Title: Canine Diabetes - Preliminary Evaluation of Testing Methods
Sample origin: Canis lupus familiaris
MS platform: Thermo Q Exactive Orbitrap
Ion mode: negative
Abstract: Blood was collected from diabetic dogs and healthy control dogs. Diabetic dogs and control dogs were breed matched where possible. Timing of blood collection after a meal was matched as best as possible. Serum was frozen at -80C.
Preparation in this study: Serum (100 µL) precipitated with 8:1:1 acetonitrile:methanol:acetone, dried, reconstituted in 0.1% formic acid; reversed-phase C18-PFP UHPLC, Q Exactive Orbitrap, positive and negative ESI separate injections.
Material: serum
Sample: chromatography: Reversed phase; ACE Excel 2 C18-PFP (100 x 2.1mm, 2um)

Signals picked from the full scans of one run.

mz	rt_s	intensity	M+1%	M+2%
237.000	121	3.6e4	-	-
205.046	121	2.9e4	-	-
249.024	121	2.8e4	-	-
118.966	121	2.8e4	-	-
153.042	121	4.6e4	-	-
221.030	121	3.5e4	-	-
115.004	122	2.0e5	-	-
156.963	122	4.0e4	-	-
142.998	122	3.3e4	-	-
259.816	122	2.8e4	-	-
88.899	123	1.1e5	-	-
79.957	123	4.9e4	-	-
158.993	123	3.9e4	-	-
129.019	124	3.1e5	7	-
89.077	124	7.0e4	-	-
183.064	124	7.0e4	-	-
268.953	124	4.7e4	-	-
224.963	124	5.4e4	-	-
144.923	125	5.9e4	-	-
195.811	125	5.7e4	-	-
192.936	125	3.6e4	-	-
254.962	125	3.0e4	-	-
178.999	125	2.8e4	-	-
164.957	126	6.1e4	-	-
120.013	126	5.2e4	-	-
305.069	126	4.8e4	-	-
298.079	126	3.7e4	-	-
108.991	126	3.5e4	-	-
118.992	126	3.2e4	-	-
298.970	126	2.8e4	-	-
163.025	127	4.4e5	-	-
291.040	127	4.0e5	10	-
276.988	127	3.2e5	-	-
175.025	127	3.1e5	-	-
160.999	127	2.7e5	-	-
201.021	127	1.8e5	-	-
231.045	127	1.7e5	-	-
239.015	127	1.5e5	-	-
89.075	127	1.4e5	-	-
149.046	127	1.4e5	-	-
300.985	127	1.3e5	-	-
259.007	127	8.5e4	-	-
222.989	127	7.8e4	-	-
261.007	127	7.4e4	-	-
246.955	127	7.4e4	-	-
297.057	127	7.0e4	-	-
265.093	127	6.5e4	-	-
284.918	127	6.3e4	-	-
283.103	127	6.2e4	-	-
153.032	127	6.1e4	-	-
359.027	127	5.4e4	-	-
320.977	127	5.4e4	-	-
179.020	127	5.2e4	-	-
256.956	127	4.9e4	-	-
344.975	127	4.6e4	-	-
355.051	127	4.3e4	-	-
222.999	127	3.0e4	-	-
202.964	128	2.9e5	-	-
360.141	128	2.7e5	-	-
214.077	128	1.9e5	-	-
193.010	128	1.7e5	-	-
297.009	128	1.5e5	-	-
285.073	128	1.0e5	-	-
375.068	128	9.4e4	-	-
330.094	128	8.0e4	-	-
216.993	128	6.4e4	-	-
284.089	128	4.5e4	-	-
200.025	128	3.7e4	-	-
212.037	128	3.4e4	-	-
270.952	128	3.3e4	-	-
165.015	128	3.3e4	-	-
307.001	128	3.0e4	-	-
184.000	128	3.8e5	6	-
292.070	128	3.2e5	11	31
392.095	128	1.5e5	-	-
162.995	128	8.4e4	-	-
396.108	128	7.8e4	-	-
222.969	128	6.8e4	-	-
370.087	128	4.8e4	-	-
265.036	128	3.1e4	-	-
184.970	128	3.0e4	-	-
205.035	129	1.6e5	-	-
231.895	129	3.5e4	-	-
272.089	130	3.2e5	11	-
226.083	130	1.1e5	-	-
219.008	130	7.3e4	-	-
241.012	130	6.1e4	-	-
362.084	130	4.0e4	-	-
345.057	130	3.1e4	-	-
174.077	131	2.8e5	8	-
262.060	131	1.9e5	-	-
250.984	131	1.1e5	-	-
210.972	131	8.4e4	-	-
206.994	131	7.2e4	-	-
255.960	131	6.2e4	-	-
265.989	131	6.0e4	-	-
264.057	131	5.8e4	-	-
266.945	131	5.6e4	-	-
217.029	131	4.6e4	-	-
191.056	131	4.4e4	-	-
190.072	131	3.7e4	-	-
268.997	131	3.6e4	-	-
288.950	131	3.2e4	-	-
217.119	131	2.9e4	-	-
218.946	132	3.8e5	-	-
260.045	132	2.6e5	8	-
146.961	132	2.4e5	-	-
276.017	132	2.2e5	10	-
164.927	132	1.8e5	-	-
132.995	132	1.5e5	-	-
180.973	132	1.5e5	-	-
198.075	132	1.1e5	-	-
216.099	132	9.4e4	-	-
152.978	132	7.4e4	-	-
274.002	132	6.8e4	-	-
170.871	132	6.0e4	-	-
97.004	132	6.0e4	-	-
158.082	132	5.8e4	-	-
128.072	132	5.6e4	-	-
462.240	132	5.4e4	-	-
144.067	132	4.9e4	-	-
146.082	132	4.7e4	-	-
328.032	132	4.7e4	-	-
147.066	132	4.5e4	-	-
377.151	132	4.4e4	-	-
290.948	132	4.3e4	-	-
172.868	132	4.3e4	-	-
131.999	132	4.3e4	-	-
257.957	132	3.9e4	-	-
248.960	132	3.7e4	-	-
306.094	132	3.6e4	-	-
231.955	132	3.1e4	-	-
286.933	132	3.1e4	-	-
127.999	132	3.0e4	-	-
361.106	132	3.0e4	-	-
136.863	132	3.0e4	-	-
353.995	132	2.9e4	-	-
547.329	132	2.9e4	-	-
252.907	132	2.8e4	-	-
133.051	132	1.2e5	-	-
145.037	132	1.1e5	-	-
166.924	132	6.2e4	-	-
284.025	132	6.0e4	-	-
145.051	132	5.4e4	-	-
158.979	132	4.7e4	-	-
181.013	132	4.6e4	-	-
304.035	132	4.4e4	-	-
282.010	132	4.4e4	-	-
136.932	132	4.3e4	-	-
125.024	132	4.2e4	-	-
330.923	132	3.2e4	-	-
144.030	132	3.0e4	-	-
199.019	132	2.9e4	-	-
213.017	132	2.9e4	-	-
206.973	132	2.8e4	-	-
129.056	133	1.3e5	-	-
88.040	133	1.1e5	-	-
198.038	133	1.0e5	-	-
222.044	133	6.5e4	-	-
193.018	133	5.7e4	-	-
242.028	133	5.1e4	-	-
127.040	133	3.8e4	-	-
260.009	133	3.4e4	-	-
178.978	133	3.4e4	-	-
176.961	133	3.2e4	-	-
312.039	133	2.8e4	-	-
152.047	134	5.2e4	-	-
202.970	134	4.0e4	-	-
164.836	135	1.5e5	-	-
198.936	135	7.0e4	-	-
168.836	135	2.9e4	-	-
206.049	135	1.6e5	-	-
219.078	135	7.6e4	-	-
158.847	135	4.0e4	-	-
170.833	135	3.1e4	-	-
185.007	136	1.7e5	-	-
206.988	136	5.3e4	-	-
334.957	136	5.2e4	-	-
290.967	136	3.6e4	-	-
73.029	137	3.5e5	-	-
228.996	137	3.4e5	8	-
174.978	137	1.2e5	-	-
257.028	137	1.2e5	-	-
139.001	137	1.1e5	-	-
197.808	137	6.0e4	-	-
195.811	137	4.3e4	-	-
176.975	137	3.0e4	-	-
236.968	137	3.0e4	-	-
245.025	137	2.9e4	-	-
103.149	138	1.5e5	-	-
305.019	138	8.5e4	-	-
265.093	138	6.5e4	-	-
265.031	138	6.1e4	-	-
363.061	138	4.9e4	-	-
231.978	138	4.8e4	-	-
326.996	138	4.3e4	-	-
257.819	138	4.1e4	-	-
332.073	139	2.9e5	-	-
88.965	139	2.4e5	-	-
298.917	139	2.3e5	19	7
